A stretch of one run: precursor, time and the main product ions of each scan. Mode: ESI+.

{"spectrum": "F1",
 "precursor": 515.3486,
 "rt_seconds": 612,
 "ions": [[80.051,5.1],[99.007,3.3],[134.086,4.6],[254.148,4.2],[256.259,5.1],[284.266,4.5],[290.830,3.1],[318.979,3.9],[332.414,2.8],[351.232,3.4],[399.254,5.0],[431.283,4.3],[433.972,2.6],[458.268,3.9],[469.324,5.3],[471.303,3.3],[473.277,6.0],[489.041,3.7],[497.386,2.9],[512.302,2.6],[512.460,11.0],[512.505,9.3],[513.318,3.1],[513.451,2.9],[513.514,3.3],[515.351,100.0]]}

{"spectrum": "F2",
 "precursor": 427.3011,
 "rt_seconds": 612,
 "ions": [[81.070,6.0],[172.121,4.3],[181.138,3.8],[202.897,4.5],[289.222,3.4],[354.333,3.4],[359.293,4.3],[363.191,2.9],[386.973,3.1],[425.157,2.8],[425.211,3.1],[425.320,3.7],[427.302,100.0]]}

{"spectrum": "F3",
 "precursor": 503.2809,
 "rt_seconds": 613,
 "ions": [[147.121,5.5],[193.035,7.7],[195.016,4.6],[267.281,3.5],[332.220,5.1],[365.982,8.3],[413.268,5.9],[415.228,3.9],[437.204,3.5],[457.284,3.9],[458.218,4.6],[458.246,3.9],[458.288,4.8],[459.350,7.5],[500.423,4.6],[500.456,5.3],[501.288,3.7],[501.358,17.8],[503.282,100.0]]}

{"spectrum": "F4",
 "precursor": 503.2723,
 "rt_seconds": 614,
 "ions": [[86.096,35.0],[181.116,19.0],[187.141,27.0],[198.084,28.0],[209.073,21.0],[209.121,24.0],[210.105,30.0],[233.224,23.0],[243.116,29.0],[314.269,18.0],[325.065,18.0],[332.974,19.0],[335.185,20.0],[344.347,33.0],[386.388,18.0],[399.240,51.0],[411.271,21.0],[416.232,18.0],[443.116,18.0],[444.409,23.0],[445.217,20.0],[449.230,19.0],[455.064,29.0],[457.270,42.0],[458.280,40.0],[464.987,23.0],[499.427,24.0],[500.328,25.0],[500.449,74.0],[500.506,19.0],[500.555,20.0],[501.220,36.0],[501.303,23.0],[501.347,100.0],[501.376,71.0],[501.447,34.0]]}

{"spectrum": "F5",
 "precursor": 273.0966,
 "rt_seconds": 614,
 "ions": [[245.060,37.5],[256.272,33.3],[271.271,39.6],[273.093,100.0]]}

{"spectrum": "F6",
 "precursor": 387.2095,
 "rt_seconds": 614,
 "ions": [[230.196,11.2],[252.870,8.3],[283.155,9.7],[328.992,5.8],[339.345,15.1],[341.195,24.1],[345.134,10.1],[384.972,9.0],[385.258,100.0]]}

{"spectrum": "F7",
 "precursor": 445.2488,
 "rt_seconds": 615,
 "ions": [[83.056,8.0],[137.097,4.6],[165.085,5.4],[178.154,4.8],[207.215,4.0],[214.128,5.1],[229.081,3.4],[281.265,4.0],[342.170,3.4],[343.191,3.5],[353.240,3.7],[354.234,3.4],[359.024,2.9],[399.239,12.8],[419.344,7.4],[428.230,2.9],[442.459,3.2],[443.150,3.8],[443.268,4.8],[443.333,11.5],[443.457,3.7],[445.242,100.0]]}

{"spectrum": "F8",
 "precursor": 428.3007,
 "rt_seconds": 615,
 "ions": [[137.096,52.3],[161.065,54.5],[165.090,38.6],[177.123,68.2],[190.903,40.9],[195.926,100.0],[219.054,43.2],[333.081,43.2],[371.216,40.9],[381.302,70.5],[386.386,84.1]]}

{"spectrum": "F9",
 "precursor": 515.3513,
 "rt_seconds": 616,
 "ions": [[119.050,3.8],[124.116,7.6],[130.087,7.8],[204.101,3.4],[258.709,3.2],[262.130,3.8],[283.271,3.6],[294.323,5.4],[310.020,7.6],[343.274,3.8],[348.975,3.8],[427.276,4.2],[437.368,4.0],[449.000,4.4],[457.345,3.8],[469.325,8.0],[471.315,4.4],[471.429,5.0],[495.381,5.6],[495.439,5.0],[512.505,6.4],[513.337,10.4],[513.372,4.2],[513.452,3.6],[513.503,3.6],[515.356,100.0]]}

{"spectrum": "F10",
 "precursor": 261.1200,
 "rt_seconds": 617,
 "ions": [[90.977,100.0],[119.040,76.0],[153.084,62.0],[167.995,46.0],[217.141,40.0]]}

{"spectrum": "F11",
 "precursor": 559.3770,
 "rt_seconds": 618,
 "ions": [[90.976,6.4],[124.086,8.0],[135.006,3.5],[156.061,5.1],[159.133,5.5],[249.193,4.1],[261.165,4.9],[271.196,3.5],[295.073,8.4],[387.240,5.1],[389.150,4.9],[391.197,5.7],[430.161,4.5],[433.277,4.7],[441.327,3.9],[456.083,4.5],[457.278,4.1],[491.172,4.1],[515.322,8.2],[516.341,5.7],[531.364,5.3],[552.281,4.1],[553.449,5.9],[556.370,16.0],[556.409,8.2],[557.314,3.9],[557.379,11.3],[557.414,8.2],[557.450,4.3],[557.503,4.7],[557.580,4.9],[559.377,100.0]]}

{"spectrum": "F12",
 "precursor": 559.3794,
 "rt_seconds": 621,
 "ions": [[124.085,4.9],[145.085,4.4],[156.009,6.6],[157.121,3.5],[175.144,3.5],[182.153,3.5],[196.132,5.5],[199.081,3.2],[203.125,4.3],[266.287,4.3],[270.276,3.2],[305.074,4.1],[312.297,2.9],[313.188,2.9],[403.158,2.8],[412.118,6.0],[421.253,4.7],[457.276,4.3],[469.315,2.6],[470.304,6.7],[485.157,3.7],[493.159,2.9],[496.265,3.4],[515.315,11.0],[539.327,3.1],[546.684,4.6],[556.362,5.7],[556.397,4.7],[557.182,2.8],[557.234,2.9],[557.277,5.4],[557.367,5.5],[559.383,100.0]]}

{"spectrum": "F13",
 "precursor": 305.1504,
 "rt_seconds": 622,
 "ions": [[134.098,44.7],[175.061,30.6],[256.996,35.3],[303.143,100.0]]}

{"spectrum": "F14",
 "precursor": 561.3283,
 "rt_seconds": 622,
 "ions": [[88.045,5.3],[117.089,2.3],[124.088,5.3],[125.074,4.6],[139.075,2.8],[177.118,2.6],[184.895,3.9],[215.126,2.4],[282.279,9.3],[286.130,5.5],[299.140,3.2],[299.311,3.0],[310.315,4.8],[311.131,3.2],[325.203,2.3],[327.345,2.8],[332.241,3.1],[341.203,2.8],[369.230,2.8],[457.281,8.5],[479.199,3.1],[479.323,2.7],[505.280,2.8],[515.318,12.1],[516.317,5.3],[518.942,3.0],[518.992,4.1],[531.156,2.4],[546.803,2.7],[546.973,6.3],[558.406,3.1],[558.454,2.4],[559.309,3.0],[559.380,68.7],[559.514,26.9],[561.324,100.0]]}

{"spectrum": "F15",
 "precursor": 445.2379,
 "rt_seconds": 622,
 "ions": [[205.087,3.3],[282.352,7.2],[326.315,4.3],[357.193,3.3],[369.388,2.9],[387.193,3.3],[388.124,3.4],[399.231,18.7],[416.493,3.3],[423.867,5.3],[443.242,5.0],[443.293,13.5],[443.340,20.5],[443.404,5.1],[445.239,100.0]]}

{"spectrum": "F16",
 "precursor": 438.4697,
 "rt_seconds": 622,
 "ions": [[98.983,100.0],[116.997,4.5],[145.097,3.2],[162.128,5.3],[170.203,4.9],[177.161,3.2],[203.124,3.7],[223.120,4.0],[227.201,11.5],[265.085,2.7],[321.299,2.6],[379.215,3.2],[400.138,3.0],[436.181,3.8],[436.359,4.0],[436.452,3.3],[438.470,24.9]]}

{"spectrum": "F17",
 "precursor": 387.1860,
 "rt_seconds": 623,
 "ions": [[87.045,18.9],[95.014,14.3],[225.044,8.8],[227.074,14.3],[260.124,12.9],[324.318,11.1],[332.050,10.6],[341.193,39.2],[342.198,11.1],[368.328,15.7],[385.267,100.0],[385.327,9.7]]}

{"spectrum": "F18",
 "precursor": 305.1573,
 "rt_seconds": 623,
 "ions": [[113.058,5.2],[212.221,6.7],[264.980,4.5],[303.109,6.9],[305.156,100.0]]}

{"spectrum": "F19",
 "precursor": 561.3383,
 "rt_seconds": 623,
 "ions": [[123.116,6.5],[124.084,6.5],[137.059,6.8],[147.118,5.4],[158.083,5.1],[209.200,7.0],[210.123,4.0],[263.237,9.3],[282.281,5.6],[283.152,5.4],[283.262,8.2],[310.308,5.1],[347.125,6.5],[355.238,5.4],[399.206,5.1],[431.282,4.4],[443.330,3.7],[445.259,7.7],[457.275,9.3],[473.292,4.2],[475.458,4.0],[479.329,16.3],[500.890,5.6],[501.381,8.4],[515.329,10.5],[516.329,5.4],[558.258,7.0],[558.414,8.4],[559.380,100.0],[559.435,6.3],[559.524,51.3],[559.798,7.0]]}

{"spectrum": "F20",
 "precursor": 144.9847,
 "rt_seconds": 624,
 "ions": [[121.965,100.0],[131.961,19.7],[144.981,24.8]]}

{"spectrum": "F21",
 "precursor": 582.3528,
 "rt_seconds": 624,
 "ions": [[87.044,100.0],[201.174,84.9],[203.128,54.7],[213.050,43.4],[261.174,52.8],[263.951,37.7],[281.214,32.1],[282.277,35.8],[287.184,60.4],[289.004,32.1],[307.094,50.9],[310.377,32.1],[419.416,32.1],[457.430,52.8],[463.238,62.3],[531.321,34.0],[543.016,35.8],[558.973,47.2],[559.369,60.4],[564.488,39.6],[579.168,37.7],[579.258,58.5],[579.323,86.8],[579.361,32.1],[579.461,41.5],[580.295,45.3],[580.333,90.5],[580.473,54.7],[580.592,39.6]]}

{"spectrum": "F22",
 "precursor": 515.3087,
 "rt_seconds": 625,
 "ions": [[83.047,41.0],[133.084,29.5],[215.042,36.1],[238.151,32.8],[240.129,57.4],[256.203,34.4],[280.872,57.4],[284.265,50.9],[304.086,52.5],[387.328,31.1],[397.281,42.7],[405.175,36.1],[422.671,57.4],[467.351,45.9],[469.311,36.1],[502.411,59.1],[503.670,45.9],[511.729,27.9],[512.232,27.9],[512.294,32.8],[512.344,27.9],[512.445,100.0],[512.511,45.9],[512.693,32.8],[513.221,34.4],[513.288,32.8],[513.377,37.7],[513.415,29.5],[513.728,29.5]]}

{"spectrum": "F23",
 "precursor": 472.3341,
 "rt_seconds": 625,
 "ions": [[98.975,10.2],[142.937,9.1],[147.047,11.3],[196.110,11.3],[307.284,17.2],[320.251,16.1],[337.006,15.1],[384.378,15.1],[397.366,11.3],[400.267,11.8],[406.308,9.7],[428.267,14.5],[432.986,14.5],[435.020,10.8],[466.007,9.7],[469.347,8.6],[470.311,8.6],[470.347,10.8],[470.410,56.5],[472.333,100.0]]}

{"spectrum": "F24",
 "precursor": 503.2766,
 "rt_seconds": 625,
 "ions": [[90.968,24.1],[183.061,29.6],[251.008,34.3],[251.027,29.6],[281.141,28.7],[336.986,22.2],[337.180,14.8],[357.178,17.6],[436.965,15.7],[438.985,14.8],[445.234,15.7],[461.008,15.7],[482.851,40.7],[497.536,16.7],[500.380,41.7],[500.433,36.1],[501.345,100.0],[501.463,25.9]]}

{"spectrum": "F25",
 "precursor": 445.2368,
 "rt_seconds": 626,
 "ions": [[134.102,5.9],[139.073,4.4],[140.076,6.1],[218.144,6.8],[276.058,3.4],[295.197,4.0],[311.187,3.8],[341.197,5.7],[356.060,4.2],[364.977,3.4],[371.216,3.4],[385.254,3.4],[399.231,11.8],[400.224,3.6],[409.014,3.8],[429.296,3.6],[442.285,3.4],[443.292,28.8],[443.334,13.7],[443.478,4.0],[445.241,100.0]]}

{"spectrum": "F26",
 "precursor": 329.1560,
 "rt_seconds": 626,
 "ions": [[79.021,8.1],[95.082,6.0],[148.090,6.0],[155.081,9.2],[158.966,15.2],[160.962,5.2],[224.966,9.7],[230.143,4.7],[232.019,8.1],[263.886,5.5],[267.235,7.1],[284.913,7.3],[286.118,7.3],[327.008,6.8],[327.213,10.0],[327.241,4.5],[327.378,4.7],[329.156,100.0]]}

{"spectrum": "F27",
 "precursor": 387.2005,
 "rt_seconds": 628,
 "ions": [[101.068,5.6],[133.084,4.8],[138.066,3.9],[216.917,4.6],[219.005,3.3],[272.947,4.4],[320.862,3.7],[338.337,8.5],[341.191,14.6],[342.192,3.3],[349.879,5.8],[385.250,33.4],[385.292,13.2],[387.200,100.0]]}

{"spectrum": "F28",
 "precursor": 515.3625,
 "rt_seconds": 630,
 "ions": [[80.049,3.4],[85.103,4.8],[185.136,4.5],[185.888,3.9],[273.939,4.5],[319.309,3.4],[320.333,2.5],[345.983,3.9],[424.992,3.1],[430.279,3.7],[445.234,4.5],[446.230,4.9],[469.312,7.0],[477.100,4.2],[477.161,3.3],[479.312,2.5],[513.345,5.7],[513.394,3.4],[513.497,3.6],[515.355,100.0]]}

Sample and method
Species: Homo sapiens
Mass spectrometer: maXis
Study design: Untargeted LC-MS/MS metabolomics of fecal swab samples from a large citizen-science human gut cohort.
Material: feces
Clinical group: healthy
Extract: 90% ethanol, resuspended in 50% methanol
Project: AmericanGut3K dataset
